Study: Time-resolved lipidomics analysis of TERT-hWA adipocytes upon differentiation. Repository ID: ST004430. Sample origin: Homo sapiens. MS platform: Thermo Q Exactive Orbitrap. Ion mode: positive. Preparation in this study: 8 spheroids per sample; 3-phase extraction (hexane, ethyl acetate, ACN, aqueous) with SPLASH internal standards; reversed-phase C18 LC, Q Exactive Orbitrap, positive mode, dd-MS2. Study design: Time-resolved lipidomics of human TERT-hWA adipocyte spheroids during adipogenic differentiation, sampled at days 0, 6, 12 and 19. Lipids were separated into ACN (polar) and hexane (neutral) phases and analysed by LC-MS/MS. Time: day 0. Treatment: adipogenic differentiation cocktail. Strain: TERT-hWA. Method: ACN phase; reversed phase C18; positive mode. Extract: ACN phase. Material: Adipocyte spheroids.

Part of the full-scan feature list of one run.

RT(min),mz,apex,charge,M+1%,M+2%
29.26,402.358,5.8e4,-,-,-
29.26,378.321,5.6e4,-,-,-
29.26,538.801,4.5e4,-,-,-
29.31,374.327,6.8e4,-,-,-
29.31,588.553,4.9e4,-,-,-
29.35,274.882,1.2e5,-,-,-
29.35,281.211,6.2e4,-,-,-
29.40,288.217,6.8e4,-,-,-
29.40,367.210,5.2e4,-,-,-
29.44,251.201,1.3e5,-,-,-
29.44,470.246,1.1e5,-,-,-
29.44,278.132,8.9e4,-,-,-
29.44,257.211,5.9e4,-,-,-
29.44,369.297,4.9e4,-,-,-
29.44,477.333,4.6e4,-,-,-
29.44,290.277,4.3e4,-,-,-
29.48,261.243,1.3e5,-,-,-
29.48,300.114,5.0e4,-,-,-
29.53,290.160,1.2e5,-,-,-
29.53,553.198,8.9e4,-,-,-
29.53,305.245,6.7e4,-,-,-
29.53,585.477,5.7e4,-,-,-
29.53,334.837,5.6e4,-,-,-
29.57,376.233,1.0e5,-,-,-
29.57,331.223,9.6e4,-,-,-
29.57,315.150,8.5e4,-,-,-
29.57,538.146,7.0e4,-,-,-
29.57,300.254,5.8e4,-,-,-
29.62,252.997,1.5e5,-,-,-
29.62,295.116,1.2e5,-,-,-
29.62,310.223,8.2e4,-,-,-
29.62,271.227,7.9e4,-,-,-
29.62,386.232,6.3e4,-,-,-
29.62,304.212,6.1e4,-,-,-
29.62,372.066,4.7e4,-,-,-
29.66,541.451,8.0e4,-,-,-
29.66,326.254,7.1e4,-,-,-
29.66,349.237,6.9e4,-,-,-
29.66,416.374,6.2e4,-,-,-
29.66,563.822,6.1e4,-,-,-
29.66,659.514,6.0e4,-,-,-
29.66,279.194,5.8e4,-,-,-
29.66,327.382,5.7e4,-,-,-
29.66,286.165,5.2e4,-,-,-
29.70,285.965,1.1e5,-,-,-
29.70,478.927,5.9e4,-,-,-
29.70,281.211,5.3e4,-,-,-
29.75,268.199,5.9e4,-,-,-
29.75,300.217,5.5e4,-,-,-
29.75,374.063,5.3e4,-,-,-
29.75,442.215,4.7e4,-,-,-
29.79,344.035,6.2e4,-,-,-
29.79,309.284,5.9e4,-,-,-
29.79,350.218,5.3e4,-,-,-
29.79,269.074,5.1e4,-,-,-
29.84,284.222,5.6e4,-,-,-
29.88,644.495,1.1e5,-,-,-
29.88,351.178,7.2e4,-,-,-
29.88,410.940,5.4e4,-,-,-
29.88,285.206,4.9e4,-,-,-
29.92,386.152,1.6e5,-,-,-
29.92,466.875,1.6e5,-,-,-
29.92,493.445,4.9e4,-,-,-
29.97,256.264,1.3e5,-,-,-
29.97,305.172,7.8e4,-,-,-
29.97,646.459,5.7e4,-,-,-
29.97,538.800,5.5e4,-,-,-
29.97,374.217,5.4e4,-,-,-
29.97,274.171,5.1e4,-,-,-
29.97,279.143,4.7e4,-,-,-
30.01,352.306,1.4e5,-,-,-
30.01,277.142,1.2e5,-,-,-
30.01,251.163,1.1e5,-,-,-
30.01,255.121,9.2e4,-,-,-
30.01,320.243,8.2e4,-,-,-
30.01,463.131,6.6e4,-,-,-
30.01,362.227,5.3e4,-,-,-
30.06,324.275,1.4e5,-,-,-
30.06,268.176,8.8e4,-,-,-
30.06,311.221,7.4e4,-,-,-
30.10,441.211,6.9e4,-,-,-
30.10,353.194,6.5e4,-,-,-
30.10,477.333,5.9e4,-,-,-
30.10,291.194,5.4e4,-,-,-
30.15,462.147,8.4e4,-,-,-
30.15,290.953,6.8e4,-,-,-
30.15,456.230,6.6e4,-,-,-
30.15,339.178,6.1e4,-,-,-
30.15,719.854,5.9e4,-,-,-
30.15,402.358,5.8e4,-,-,-
30.15,468.873,4.8e4,-,-,-
30.19,352.248,1.3e5,-,-,-
30.19,409.918,7.0e4,-,-,-
30.19,341.267,6.2e4,-,-,-
30.23,283.115,1.2e5,-,-,-
30.23,478.179,1.0e5,-,-,-
30.23,400.297,7.7e4,-,-,-
30.23,311.295,5.4e4,-,-,-
30.28,279.121,7.8e4,-,-,-
30.28,536.803,6.2e4,-,-,-
30.32,267.158,1.3e5,-,-,-
30.32,265.142,9.7e4,-,-,-
30.32,588.553,6.2e4,-,-,-
30.32,344.207,5.9e4,-,-,-
30.32,284.331,5.8e4,-,-,-
30.37,384.208,1.5e5,-,-,-
30.37,276.217,7.3e4,-,-,-
30.37,439.872,5.9e4,-,-,-
30.41,281.136,1.0e5,-,-,-
30.41,276.145,6.8e4,-,-,-
30.41,290.277,4.8e4,-,-,-
30.45,372.066,5.8e4,-,-,-
30.45,709.826,5.7e4,-,-,-
30.45,389.112,5.4e4,-,-,-
30.45,418.244,5.1e4,-,-,-
30.50,408.332,5.0e4,-,-,-
30.54,560.521,5.8e4,-,-,-
30.59,513.420,9.6e4,-,-,-
30.59,273.139,6.0e4,-,-,-
30.59,307.152,5.9e4,-,-,-
30.59,334.332,5.4e4,-,-,-
30.67,369.888,1.6e5,-,-,-
30.67,317.136,9.8e4,-,-,-
30.67,626.212,7.2e4,-,-,-
30.67,300.181,6.5e4,-,-,-
30.67,306.243,6.4e4,-,-,-
30.67,252.051,6.0e4,-,-,-
30.67,322.295,6.0e4,-,-,-
30.67,328.248,5.9e4,-,-,-
30.67,601.472,5.9e4,-,-,-
30.67,752.791,5.5e4,-,-,-
30.72,381.189,9.5e4,-,-,-
30.72,368.292,8.3e4,-,-,-
30.72,257.100,8.1e4,-,-,-
30.72,280.176,5.8e4,-,-,-
30.72,258.207,5.4e4,-,-,-
30.76,337.235,9.0e4,-,-,-
30.76,455.314,7.2e4,-,-,-
30.76,341.094,7.0e4,-,-,-
30.76,806.813,5.6e4,-,-,-
30.76,777.813,4.8e4,-,-,-
30.81,493.894,6.2e4,-,-,-
30.81,353.230,5.6e4,-,-,-
30.81,286.165,5.6e4,-,-,-
30.81,688.521,5.4e4,-,-,-
30.85,441.210,7.9e4,-,-,-
30.85,538.800,6.1e4,-,-,-
30.85,292.176,5.3e4,-,-,-
30.89,306.943,1.3e5,-,-,-
30.89,273.139,5.7e4,-,-,-
30.89,524.834,5.1e4,-,-,-
30.94,498.401,6.6e4,-,-,-
30.94,305.172,5.5e4,-,-,-
30.98,534.863,1.3e5,-,-,-
30.98,397.184,9.2e4,-,-,-
30.98,291.194,5.1e4,-,-,-
31.03,463.131,6.9e4,-,-,-
31.03,357.204,6.1e4,-,-,-
31.07,257.211,6.1e4,-,-,-
31.07,563.822,5.6e4,-,-,-
31.07,407.279,5.6e4,-,-,-
31.12,305.252,1.2e5,-,-,-
31.12,832.241,7.1e4,-,-,-
31.12,341.267,5.2e4,-,-,-
31.12,659.513,5.0e4,-,-,-
31.16,567.322,1.5e5,-,-,-
31.16,325.163,1.4e5,-,-,-
31.16,352.983,9.9e4,-,-,-
31.16,380.228,7.1e4,-,-,-
31.16,374.327,6.5e4,-,-,-
31.16,297.205,5.7e4,-,-,-
31.16,300.114,5.6e4,-,-,-
31.16,738.825,5.6e4,-,-,-
31.16,405.264,5.5e4,-,-,-
31.20,251.126,1.3e5,-,-,-
31.20,497.425,8.9e4,-,-,-
31.20,367.210,5.9e4,-,-,-
31.25,567.892,5.8e4,-,-,-
31.25,252.051,5.3e4,-,-,-
31.29,385.184,1.2e5,-,-,-
31.29,319.284,6.4e4,-,-,-
31.29,416.374,5.9e4,-,-,-
31.29,628.193,5.4e4,-,-,-
31.33,325.199,9.1e4,-,-,-
31.33,304.212,6.5e4,-,-,-
31.33,387.136,5.9e4,-,-,-
31.33,365.194,5.5e4,-,-,-
31.33,306.264,5.3e4,-,-,-
31.38,429.262,1.3e5,-,-,-
31.42,290.277,5.1e4,-,-,-
31.42,362.227,5.0e4,-,-,-
31.42,560.522,5.0e4,-,-,-
31.47,557.446,8.6e4,-,-,-
31.47,495.834,7.0e4,-,-,-
31.47,646.460,6.5e4,-,-,-
31.47,774.273,6.4e4,-,-,-
31.47,311.295,5.8e4,-,-,-
31.47,280.176,5.4e4,-,-,-
31.47,287.147,5.2e4,-,-,-
31.51,295.190,6.9e4,-,-,-
31.51,531.478,6.9e4,-,-,-
31.51,330.264,5.7e4,-,-,-
31.51,302.159,4.9e4,-,-,-
31.56,383.169,9.1e4,-,-,-
31.56,293.136,8.5e4,-,-,-
31.56,386.233,4.9e4,-,-,-
31.56,418.244,4.5e4,-,-,-
31.60,286.907,1.2e5,-,-,-
31.60,761.221,6.5e4,-,-,-
31.60,545.893,4.7e4,-,-,-
31.64,308.940,1.4e5,-,-,-
31.64,303.290,8.9e4,-,-,-
31.64,253.105,7.1e4,-,-,-
31.64,538.800,6.4e4,-,-,-
31.64,439.872,6.2e4,-,-,-
31.64,585.477,6.2e4,-,-,-
31.64,283.175,6.2e4,-,-,-
31.64,752.791,6.0e4,-,-,-
31.64,628.194,5.9e4,-,-,-
31.64,300.114,5.9e4,-,-,-
31.64,357.203,5.9e4,-,-,-
31.69,301.901,1.2e5,-,-,-
31.69,286.202,7.4e4,-,-,-
31.69,468.815,7.1e4,-,-,-
31.69,289.178,6.5e4,-,-,-
31.69,702.537,6.1e4,-,-,-
31.69,341.267,5.2e4,-,-,-
31.73,480.841,1.5e5,-,-,-
31.73,253.142,1.4e5,-,-,-
31.73,385.154,9.4e4,-,-,-
31.73,402.825,6.9e4,-,-,-
31.73,305.245,6.2e4,-,-,-
31.73,604.791,5.0e4,-,-,-
31.78,284.993,1.4e5,-,-,-
31.78,527.435,1.4e5,-,-,-
31.78,295.152,1.3e5,-,-,-
31.78,283.226,8.7e4,-,-,-
31.78,568.325,6.1e4,-,-,-
31.78,359.859,5.5e4,-,-,-
31.82,305.172,5.7e4,-,-,-
31.86,602.850,1.0e5,-,-,-
31.86,670.838,8.4e4,-,-,-
31.86,339.178,6.4e4,-,-,-
31.86,468.873,6.2e4,-,-,-
31.86,672.526,5.6e4,-,-,-
31.86,278.160,5.4e4,-,-,-
31.91,311.184,9.2e4,-,-,-
31.91,497.398,6.9e4,-,-,-
31.91,478.927,6.1e4,-,-,-
31.91,380.228,5.9e4,-,-,-
31.91,372.066,5.4e4,-,-,-
31.91,524.834,5.4e4,-,-,-
31.95,337.162,7.9e4,-,-,-
31.95,272.259,6.9e4,-,-,-
31.95,402.358,6.5e4,-,-,-
31.95,328.248,5.3e4,-,-,-
31.95,291.157,5.3e4,-,-,-
31.95,391.311,5.1e4,-,-,-
32.00,682.807,1.2e5,-,-,-
32.00,394.301,1.1e5,-,-,-
32.00,409.372,9.8e4,-,-,-
32.00,688.521,6.2e4,-,-,-
32.00,304.212,5.0e4,-,-,-
32.00,281.100,4.9e4,-,-,-
32.00,410.940,4.8e4,-,-,-
32.04,332.006,1.1e5,-,-,-
32.04,301.988,7.1e4,-,-,-
32.04,462.147,6.8e4,-,-,-
32.04,257.175,5.5e4,-,-,-
32.04,442.215,5.3e4,-,-,-
32.08,456.230,6.4e4,-,-,-
32.08,344.035,5.8e4,-,-,-
32.08,273.139,5.7e4,-,-,-
32.13,420.968,1.0e5,-,-,-
32.13,309.168,9.8e4,-,-,-
32.13,285.243,7.6e4,-,-,-
32.13,305.245,7.4e4,-,-,-
32.13,258.207,5.9e4,-,-,-
32.13,601.472,5.3e4,-,-,-
32.17,311.256,1.3e5,-,-,-
32.17,369.189,1.2e5,-,-,-
32.17,422.290,9.4e4,-,-,-
32.17,321.206,7.7e4,-,-,-
32.17,298.246,7.3e4,-,-,-
32.17,279.180,6.8e4,-,-,-
32.17,367.210,5.3e4,-,-,-
32.22,283.152,1.5e5,-,-,-
32.22,571.462,1.1e5,-,-,-
32.22,684.804,8.5e4,-,-,-
32.22,399.250,7.0e4,-,-,-
32.22,365.346,6.3e4,-,-,-
32.22,400.885,6.2e4,-,-,-
32.22,279.194,5.9e4,-,-,-
32.26,300.202,1.6e5,-,-,-
32.26,341.157,1.6e5,-,-,-
32.26,385.235,1.1e5,-,-,-
32.26,327.178,1.1e5,-,-,-
32.26,288.225,8.6e4,-,-,-
32.26,341.194,8.4e4,-,-,-
32.26,560.521,7.1e4,-,-,-
32.26,336.238,6.7e4,-,-,-
32.26,252.051,6.3e4,-,-,-
32.26,588.553,6.1e4,-,-,-
32.26,371.885,5.8e4,-,-,-
32.26,555.466,5.2e4,-,-,-
32.31,309.131,1.1e5,-,-,-
32.31,265.105,7.4e4,-,-,-
32.31,585.476,5.5e4,-,-,-
32.31,774.274,5.4e4,-,-,-
32.31,359.859,5.2e4,-,-,-
32.31,299.185,5.2e4,-,-,-
32.35,641.838,9.8e4,-,-,-
32.35,399.200,7.1e4,-,-,-
32.35,276.145,7.1e4,-,-,-
32.35,585.450,5.6e4,-,-,-
32.35,377.269,5.3e4,-,-,-
32.35,307.152,5.2e4,-,-,-
32.39,391.108,1.2e5,-,-,-
32.39,709.826,7.2e4,-,-,-
32.39,353.194,6.2e4,-,-,-
32.39,257.211,6.0e4,-,-,-
32.39,536.803,5.7e4,-,-,-
32.44,344.228,1.4e5,-,-,-
32.44,362.217,1.4e5,-,-,-
32.44,395.356,1.3e5,-,-,-
32.44,752.792,7.1e4,-,-,-
32.44,289.178,6.2e4,-,-,-
32.44,416.374,5.5e4,-,-,-
32.44,300.181,5.1e4,-,-,-
32.48,505.863,1.5e5,-,-,-
32.48,323.147,1.2e5,-,-,-
32.48,573.851,1.2e5,-,-,-
32.48,750.794,1.0e5,-,-,-
32.48,335.175,1.0e5,-,-,-
32.48,616.816,9.2e4,-,-,-
32.48,454.293,8.9e4,-,-,-
32.48,738.826,7.6e4,-,-,-
32.48,309.284,6.5e4,-,-,-
32.48,355.173,6.4e4,-,-,-
32.48,777.813,6.3e4,-,-,-
32.53,262.051,1.4e5,-,-,-
32.53,367.173,9.8e4,-,-,-
32.53,388.255,7.8e4,-,-,-
32.53,464.293,7.4e4,-,-,-
32.53,818.781,7.0e4,-,-,-
32.57,261.110,1.6e5,-,-,-
32.57,748.854,1.5e5,-,-,-
32.57,277.910,1.4e5,-,-,-
32.57,694.833,1.4e5,-,-,-
32.57,719.854,1.3e5,-,-,-
32.57,787.842,1.3e5,-,-,-
32.57,399.308,1.1e5,-,-,-
32.57,488.956,1.0e5,-,-,-
32.57,283.973,7.4e4,-,-,-
32.57,624.931,7.0e4,-,-,-
32.57,269.074,6.3e4,-,-,-
32.57,369.297,5.8e4,-,-,-
32.57,341.267,5.4e4,-,-,-
32.61,457.278,1.6e5,-,-,-
32.61,1032.771,1.6e5,-,-,-
32.61,443.335,1.4e5,-,-,-
32.61,855.828,1.4e5,-,-,-
32.61,257.137,1.3e5,-,-,-
32.61,413.885,1.3e5,-,-,-
32.61,830.809,1.3e5,-,-,-
32.61,1037.786,1.3e5,-,-,-
32.61,284.331,1.2e5,-,-,-
32.61,762.821,1.2e5,-,-,-
32.61,261.131,1.1e5,-,-,-
32.61,355.281,1.1e5,-,-,-
32.61,816.843,1.1e5,-,-,-
32.61,1003.792,1.0e5,-,-,-
32.61,259.153,1.0e5,-,-,-
32.61,315.179,1.0e5,-,-,-
32.61,345.898,9.9e4,-,-,-
32.61,271.190,8.7e4,-,-,-
32.61,813.337,8.7e4,-,-,-
32.61,711.357,8.6e4,-,-,-
32.61,481.873,8.2e4,-,-,-
32.61,270.978,8.1e4,-,-,-
32.61,884.830,8.1e4,-,-,-
32.61,966.782,7.8e4,-,-,-
32.61,725.859,6.8e4,-,-,-
32.66,948.807,1.6e5,2,61,-
32.66,739.835,1.5e5,-,-,-
32.66,914.814,1.5e5,-,-,-
32.66,922.801,1.3e5,-,-,-
32.66,705.842,1.3e5,-,-,-
32.66,990.788,1.2e5,-,-,-
32.66,264.928,1.2e5,-,-,-
32.66,977.791,1.1e5,-,-,-
32.66,334.223,1.1e5,-,-,-
32.66,1084.783,1.0e5,-,-,-
32.66,1050.790,9.3e4,-,-,-
32.66,1152.771,7.7e4,-,-,-
32.66,258.132,7.2e4,-,-,-
32.66,1118.777,5.4e4,-,-,-
32.70,875.809,1.5e5,-,-,-
32.70,912.782,1.4e5,-,-,-
32.70,807.823,1.4e5,-,-,-
